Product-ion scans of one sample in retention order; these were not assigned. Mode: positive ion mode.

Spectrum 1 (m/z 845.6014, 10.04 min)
main peaks [above 20% of base peak]:
566.290,567.297,845.595
other peaks [below 20%]:
421.239,449.272,479.244,493.261,494.268,617.511,619.519

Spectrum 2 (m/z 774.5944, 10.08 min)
main peaks [above 20% of base peak]:
184.074,236.150,756.577,774.583
other peaks [below 20%]:
95.086,100.112,144.102,456.369,474.380,518.346

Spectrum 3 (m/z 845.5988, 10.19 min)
main peaks [above 20% of base peak]:
566.289,567.297,845.594
other peaks [below 20%]:
184.073,421.239,479.245,493.261,494.268,617.512,619.518

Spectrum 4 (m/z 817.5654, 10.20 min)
main peaks [above 20% of base peak]:
538.258,539.266,817.564
other peaks [below 20%]:
353.266,451.214,465.230,466.236,477.268,495.275,591.496

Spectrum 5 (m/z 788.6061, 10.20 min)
main peaks [above 20% of base peak]:
236.150,500.395,788.604
other peaks [below 20%]:
144.102,162.113,184.074,289.216,482.385,506.348,524.359

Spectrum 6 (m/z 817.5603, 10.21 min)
main peaks [above 20% of base peak]:
538.258,539.266,817.563
other peaks [below 20%]:
451.214,465.229,466.238,477.267,495.276,510.227,591.497

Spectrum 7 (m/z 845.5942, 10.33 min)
main peaks [above 20% of base peak]:
566.289,567.297,845.594
other peaks [below 20%]:
184.073,421.239,449.269,479.244,493.261,494.268,507.277

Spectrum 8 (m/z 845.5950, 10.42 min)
main peaks [above 20% of base peak]:
566.289,567.297,845.594
other peaks [below 20%]:
184.073,421.239,449.271,479.246,493.261,494.268,507.281

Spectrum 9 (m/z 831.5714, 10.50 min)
main peaks [above 20% of base peak]:
553.284,831.578
other peaks [below 20%]:
184.073,421.240,449.271,465.228,479.244,494.266,536.271,552.275

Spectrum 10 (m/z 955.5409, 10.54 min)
main peaks [above 20% of base peak]:
513.176,523.157,555.188,572.191,627.209,645.220,677.245
other peaks [below 20%]:
551.194,573.199,955.553

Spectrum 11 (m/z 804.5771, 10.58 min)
main peaks [above 20% of base peak]:
804.574
other peaks [below 20%]:
91.902,91.908,92.908,100.112,236.149,401.686,415.474,520.364,786.628

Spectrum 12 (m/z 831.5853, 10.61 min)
main peaks [above 20% of base peak]:
553.282,831.588
other peaks [below 20%]:
100.112,421.238,465.229,479.245,494.270,520.363,521.370,552.273

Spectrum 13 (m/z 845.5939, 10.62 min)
main peaks [above 20% of base peak]:
566.289,567.297,845.594
other peaks [below 20%]:
421.239,449.274,479.244,493.260,494.267,507.276,549.286

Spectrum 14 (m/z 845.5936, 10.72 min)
main peaks [above 20% of base peak]:
566.289,567.297,845.594
other peaks [below 20%]:
421.239,449.276,479.244,493.261,494.269,523.271,549.288

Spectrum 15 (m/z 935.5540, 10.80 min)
main peaks [above 20% of base peak]:
657.256
other peaks [below 20%]:
251.155,295.145,296.151,597.237,613.263,615.248,629.263,639.250,935.556

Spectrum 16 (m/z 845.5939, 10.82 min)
main peaks [above 20% of base peak]:
566.290,567.298,845.594
other peaks [below 20%]:
421.239,479.244,493.261,494.269,523.270,549.287,827.582

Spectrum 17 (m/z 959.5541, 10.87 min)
main peaks [above 20% of base peak]:
545.217,649.228,681.252,959.550
other peaks [below 20%]:
502.203,523.234,563.229,567.219,599.249,605.238

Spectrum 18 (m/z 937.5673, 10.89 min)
main peaks [above 20% of base peak]:
617.261
other peaks [below 20%]:
297.160,298.168,529.247,544.232,557.240,585.234,589.266,602.237,895.557

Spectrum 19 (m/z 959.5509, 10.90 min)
main peaks [above 20% of base peak]:
545.216,649.228,681.253,959.551
other peaks [below 20%]:
502.201,523.233,563.227,567.225,599.253,605.238

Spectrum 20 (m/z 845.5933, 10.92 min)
main peaks [above 20% of base peak]:
566.289,567.297,845.594
other peaks [below 20%]:
421.239,449.271,479.243,493.260,494.269,801.565,827.586

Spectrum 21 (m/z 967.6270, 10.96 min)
main peaks [above 20% of base peak]:
685.378,967.629
other peaks [below 20%]:
127.039,271.143,311.139,339.136,347.096,371.160,405.137,593.246

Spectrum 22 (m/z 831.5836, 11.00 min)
main peaks [above 20% of base peak]:
553.281,831.584
other peaks [below 20%]:
91.906,100.112,421.239,465.227,479.245,494.268,521.370,552.272

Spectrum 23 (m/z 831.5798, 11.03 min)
main peaks [above 20% of base peak]:
553.281,831.583
other peaks [below 20%]:
421.240,449.270,465.230,479.243,480.251,494.271,552.274,744.546

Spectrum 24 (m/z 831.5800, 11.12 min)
main peaks [above 20% of base peak]:
553.281,831.579
other peaks [below 20%]:
91.902,91.907,146.002,421.240,465.228,479.248,494.273,552.275

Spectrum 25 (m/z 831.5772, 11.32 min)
main peaks [above 20% of base peak]:
553.281,831.579
other peaks [below 20%]:
421.239,449.272,465.228,479.244,480.252,494.268,552.274,744.547

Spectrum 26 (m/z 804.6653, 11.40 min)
main peaks [above 20% of base peak]:
81.070,91.906,95.086,103.075,109.101,236.150,297.191,431.426,701.521,717.524

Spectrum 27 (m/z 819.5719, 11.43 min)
main peaks [above 20% of base peak]:
819.572
other peaks [below 20%]:
435.217,461.233,523.268,537.303,549.286,643.526,773.570,775.552,801.568

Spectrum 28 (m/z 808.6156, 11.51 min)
main peaks [above 20% of base peak]:
236.149,790.620,808.609
other peaks [below 20%]:
100.112,144.102,484.399,502.411,506.346,522.379,524.356

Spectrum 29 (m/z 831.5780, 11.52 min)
main peaks [above 20% of base peak]:
553.281,831.578
other peaks [below 20%]:
421.238,436.264,449.270,465.227,479.244,494.267,552.273,744.545

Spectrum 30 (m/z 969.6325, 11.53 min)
main peaks [above 20% of base peak]:
691.341,969.627
other peaks [below 20%]:
531.257,545.277,572.262,603.279,604.290,617.302,659.306,937.586

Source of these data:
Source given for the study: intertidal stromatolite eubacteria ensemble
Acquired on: Q Exactive
Preparation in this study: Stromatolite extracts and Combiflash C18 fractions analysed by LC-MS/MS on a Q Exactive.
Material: stromatolite
Flag: 7
Setting: intertidal pool
Dataset: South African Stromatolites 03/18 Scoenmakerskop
